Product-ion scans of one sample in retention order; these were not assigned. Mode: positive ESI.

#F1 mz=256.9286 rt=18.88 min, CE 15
180.9164 100
222.8803 62
127.8650 58
140.9163 56
141.0719 53
134.9041 46
162.9485 42
155.9737 40
162.8763 36
222.9216 34
112.9208 33
176.9136 32
182.9188 32
194.9080 32
197.9455 31
230.8792 28
220.8764 26
140.0686 24
181.9177 24
250.8529 24
120.0484 23
139.9707 23
140.9223 23
162.9114 22
180.9693 21
123.8929 21
199.1781 18
144.9280 17
172.9204 17
189.0703 16
198.9264 16
206.8839 15

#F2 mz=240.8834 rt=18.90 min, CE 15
214.8954 100
149.9059 98
175.9372 81
132.9037 81
166.9474 77
153.8764 71
157.8750 71
167.9165 71
152.8999 65
162.9225 58
223.0848 58
185.8762 56
160.0561 54
196.8961 54
133.9059 52
187.9084 52
186.0719 48
135.9047 46
135.9224 46
170.0604 46
139.8661 41
136.9067 41
141.1820 40
233.8783 35
180.9339 31
216.8549 29

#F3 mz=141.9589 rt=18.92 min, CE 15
103.9561 100
102.0938 91
102.5316 91

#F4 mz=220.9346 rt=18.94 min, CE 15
148.9063 100
162.9071 90
180.9128 80
147.9024 65
130.8979 55
120.9540 53
146.9182 52
119.0514 45
130.0666 43
149.9061 43
116.9292 40
145.9085 40
156.9772 38
152.9187 33
100.9288 32
132.9215 32
134.0621 32
166.9418 32
182.8966 30
174.9522 28
107.0112 27
156.9402 23
146.9139 22

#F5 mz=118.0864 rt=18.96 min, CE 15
118.0871 100
104.8260 39
115.9248 18

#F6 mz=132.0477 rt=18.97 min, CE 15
132.0462 100
113.9633 29
126.5882 20
106.7180 13

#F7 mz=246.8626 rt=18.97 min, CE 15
144.9174 100
139.9171 59
134.9154 49
188.9096 44
198.9323 40
188.9046 38
186.9117 37
142.9635 36
127.9326 35
154.0785 26
116.9201 25
147.9003 24
160.9146 23
149.9056 22
134.8932 20
151.0489 18
188.8919 18
100.9281 17
191.9139 17
138.9646 17
231.9993 17
189.9063 16
164.9214 15
204.9253 15
190.9341 14
189.9146 14
149.0928 13
152.8749 13
152.9186 13
162.9068 13
178.9247 13
215.1396 12
112.8993 12
167.9204 12
132.9144 11
145.9190 11

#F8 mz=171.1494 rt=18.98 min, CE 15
151.0010 100
115.0554 91
114.9498 74
118.9232 65
130.9657 56
106.9535 42
112.9528 35
130.0347 35

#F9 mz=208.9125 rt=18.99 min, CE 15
132.9035 100
140.9596 58
156.9236 45
120.9539 36
131.0497 34
132.9546 31
106.9638 29
134.9102 29
129.9538 25
194.0634 23
197.0877 23
122.9480 22
109.8737 21
138.9643 21
130.8991 18
152.9021 16
150.9112 14
120.9643 14
135.0134 14
175.9185 14
166.9588 14
134.8934 13
192.1039 13
193.9157 13
105.9563 12
194.8435 12
186.9669 10
138.9607 7

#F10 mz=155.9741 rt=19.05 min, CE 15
113.9638 100
142.0620 49
120.9548 44

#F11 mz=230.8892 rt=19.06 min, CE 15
132.9059 100
134.8929 79
180.9805 46
132.0434 43
140.9200 34
150.9110 33
143.0744 33
151.9075 33
126.9056 30
188.9854 30
134.9147 29
128.9454 28
165.9863 25
202.0796 25
150.9162 23
149.9098 20
130.9006 20
134.9021 20
214.1054 18
168.0450 16
149.0414 16
190.9395 16
151.9256 12
158.9146 12
140.9109 11
142.9287 11
196.9082 11

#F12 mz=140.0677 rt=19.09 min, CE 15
125.1514 100
140.0700 71
126.0901 24

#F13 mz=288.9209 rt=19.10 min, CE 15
107.0878 100
197.8971 62
247.8767 50
230.8854 46
192.8732 44
161.0446 42
272.8535 42
152.9539 38
130.9268 34
217.8775 34
165.8576 33
230.8786 33
212.8833 32
156.8895 31
125.8891 30
214.8896 30
221.9469 28
184.9265 27
187.8851 27
201.8955 26
203.0475 26
214.8361 26
221.1160 26
186.8844 25
133.8654 25
172.8626 25
204.9285 24
195.8975 23
157.8738 23
251.0178 23
220.9335 22
198.9308 21
154.9028 20
158.8721 20
201.0523 20
203.8629 20

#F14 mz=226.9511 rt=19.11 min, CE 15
132.9033 100
212.0572 58
144.9158 56
148.9082 52
115.9510 46
150.9166 35
144.9287 34
165.9704 34
151.9043 33
167.9609 29
168.9152 29
182.0445 29
165.0658 27
187.1238 27
112.8956 26
168.9268 26
169.9086 22
134.9123 21
149.9075 21
153.8995 19
167.0728 18
114.9183 16
130.9244 16
186.8279 15
168.2193 14

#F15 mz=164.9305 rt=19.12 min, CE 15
133.0145 100
104.9961 50
134.0702 50

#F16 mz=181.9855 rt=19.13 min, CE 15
122.9483 100
146.0278 83
106.9535 75
147.9022 60
104.9591 56
155.9902 54
130.0659 44
158.9670 35

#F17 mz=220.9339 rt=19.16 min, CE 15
144.8807 100
201.0754 27
119.9698 27
140.9600 27
182.9760 24
132.9019 20
198.9283 20
118.9178 19
191.0011 19
165.9071 18
134.9117 18
160.1171 16
193.1512 15
152.9236 13
171.0590 13
117.0637 11
146.9314 11
150.9137 11
117.0543 11
132.9223 10
148.9049 10
160.9091 10
177.8065 9
134.8956 9
147.8996 9
189.0196 8

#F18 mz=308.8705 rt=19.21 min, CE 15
209.8737 100
250.9006 69
227.8820 62
108.0435 47
258.8792 44
293.8866 41
183.8911 41
269.8972 34
144.9327 33
224.9159 27
272.8956 27
274.8423 25
140.9576 24
246.8845 24
208.9275 24
210.8876 24
216.8677 22
188.9100 21
222.9312 21
156.9089 20
210.8797 20
251.8382 19
198.8878 18
234.8848 18
160.9171 18
217.1213 18
252.8161 18
198.8973 17
222.8417 17
226.0610 17
252.9063 17
259.8945 17
161.1171 16
244.9001 16
280.8974 16
162.9402 16

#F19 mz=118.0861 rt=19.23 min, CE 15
102.0895 100
108.2741 98
118.0856 96
106.2764 65
102.9569 35

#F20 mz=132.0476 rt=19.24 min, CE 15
101.1487 100
132.0509 27

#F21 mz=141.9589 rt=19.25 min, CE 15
104.0073 100
134.8991 93
102.0147 71
103.9572 53

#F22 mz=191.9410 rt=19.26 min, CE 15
152.9025 100
135.0456 51
150.9143 37
107.0495 35
125.0806 26
156.0701 26
107.0632 26
128.9624 26
136.9323 20
108.9504 17
122.9483 15
152.9181 14
124.9642 14
105.9033 12
145.1020 12
128.9435 10
121.0653 10
136.0655 9

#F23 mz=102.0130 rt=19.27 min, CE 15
101.7331 100

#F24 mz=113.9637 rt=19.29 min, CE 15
110.1683 100
111.9283 41

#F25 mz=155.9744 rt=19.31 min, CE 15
114.9475 100
116.0624 71
112.0880 67

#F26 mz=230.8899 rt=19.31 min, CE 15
150.9158 100
123.8522 94
157.0593 62
130.9059 58
132.9052 56
149.9076 49
180.9215 49
161.0593 41
168.9188 41
199.1380 38
148.9110 36
120.9495 30
216.0012 30
151.9062 27
132.0794 26
170.9159 25
192.9409 25
128.8732 24
140.9146 23
160.9220 23
173.9324 23
114.9521 22
142.9039 22
129.9147 21
129.0689 19
132.8858 19
132.8949 18
146.1026 18
168.9259 18
130.8969 16
148.9789 16
150.9327 16
112.9026 15
189.9376 15
199.9820 15
112.9214 14

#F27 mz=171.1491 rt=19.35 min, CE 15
114.9476 100
132.0043 75
160.0965 49
123.0242 33
130.9676 33
120.9534 31

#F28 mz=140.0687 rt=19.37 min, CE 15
106.1468 100
100.9561 83
120.8992 78
106.0799 49

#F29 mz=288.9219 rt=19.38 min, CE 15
248.9287 100
216.8844 97
144.8671 68
112.9023 57
172.1546 50
189.8746 50
232.9047 50
128.8721 46
206.8965 42
158.9198 39
156.8889 38
192.8726 38
205.8620 36
198.8983 35
248.8390 33
213.8844 32
199.9576 31
230.8397 30
172.8619 28
219.8413 28
128.8980 27
159.0857 27
248.0397 27
127.8852 25
151.1263 24
251.0128 23
210.8819 22
253.8451 22
260.9003 22
211.8728 21
214.9180 21
249.0008 21
252.8997 19
194.8831 18
213.8710 18
244.1251 18

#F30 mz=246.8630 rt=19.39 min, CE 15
144.9169 100
116.9228 46
100.9283 36
160.9113 36
145.9167 33
188.9035 32
220.8902 32
132.9037 30
174.8999 28
115.0578 28
149.9090 26
130.9088 23
156.8901 23
196.1088 22
134.9566 21
231.0636 19
175.9543 19
160.9171 19
167.9215 18
200.9318 18
158.9301 16
116.9835 16
145.0136 16
192.9815 16
189.9339 15
182.9260 15
140.9075 15
166.9289 15
182.9366 15
191.9292 15
193.0166 15
143.9223 14
189.9057 14
162.9050 12
208.9119 12
102.9238 11

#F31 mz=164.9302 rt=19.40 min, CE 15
133.0134 100
151.0255 88

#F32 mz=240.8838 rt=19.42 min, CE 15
178.9099 100
157.9811 66
133.9128 65
200.8373 65
153.9128 63
170.9160 58
222.9824 58
178.9054 57
154.8337 51
239.2860 50
217.1899 45
159.9251 43
180.9227 43
226.1213 43
156.8878 35
196.9165 35
199.9248 35
204.9099 34
147.9818 33
107.0521 31
112.8995 31
134.9001 31
116.0528 30
182.0016 28
166.9095 26

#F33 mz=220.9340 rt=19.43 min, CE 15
134.9035 100
122.9477 58
160.9111 51
130.8991 50
143.0764 50
130.0972 45
170.9340 43
121.9530 32
142.9520 31
161.9144 31
138.9610 27
158.8790 27
182.9174 26
120.9501 24
149.9063 24
137.9828 23
150.9140 22
148.9070 20
180.9761 19
207.0302 19
132.9163 17
145.9107 17
147.8986 17
160.8510 17
106.0739 16
158.9718 16
162.9087 16
150.9262 15
191.0021 15
133.9097 13
168.0441 12
206.9353 12
165.9142 12
166.0691 12

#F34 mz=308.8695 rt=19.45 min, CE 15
209.8717 100
210.8832 63
228.8907 39
224.9180 37
268.0628 30
112.8974 29
240.8814 27
195.0786 25
224.9104 25
268.9157 23
192.8874 23
220.8707 23
242.8856 21
162.9423 20
206.8911 19
250.8975 16
157.8875 16
255.8774 15
304.9483 15
204.9012 15
167.8892 15
225.8848 15
272.9002 15
144.9124 14
188.8620 14
222.9160 14
207.0270 14
204.9064 14
174.8790 14
251.8996 14
135.0430 13
270.9214 13
212.8877 13
216.8909 13
250.8782 13
198.9007 12

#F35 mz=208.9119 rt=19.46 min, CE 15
132.9046 100
122.9483 33
120.9539 29
140.9596 26
158.9695 26
133.1130 23
152.9055 20
130.1575 13
151.0390 13
134.8956 12
142.9277 12
167.9189 12
175.9196 12
111.0828 12
121.1087 12
142.9668 11
193.1026 11
118.9202 10
168.9544 9
140.9638 9
138.9656 8
168.9272 8
130.9001 7
167.0804 7
163.9243 6
122.9693 6
129.0515 6
129.9012 5

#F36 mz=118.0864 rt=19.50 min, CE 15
118.0868 100
118.0807 23

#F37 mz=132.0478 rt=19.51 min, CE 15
132.0484 100
116.0479 51

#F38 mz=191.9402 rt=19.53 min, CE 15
118.9231 100
132.9040 95
134.9052 83
146.0591 59
164.0702 57
133.9028 54
107.0485 51
100.9700 48
132.9528 46
116.0492 41
140.9151 38
152.9047 33
174.9720 33
121.0640 30
170.9145 25

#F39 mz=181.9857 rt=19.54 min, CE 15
140.9590 100
155.0853 92
120.9524 69
136.0260 42
112.0371 38
156.9774 36

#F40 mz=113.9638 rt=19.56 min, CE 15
106.5665 100
106.2053 86
108.2663 56

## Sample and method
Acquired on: Waters SYNAPT G2-S
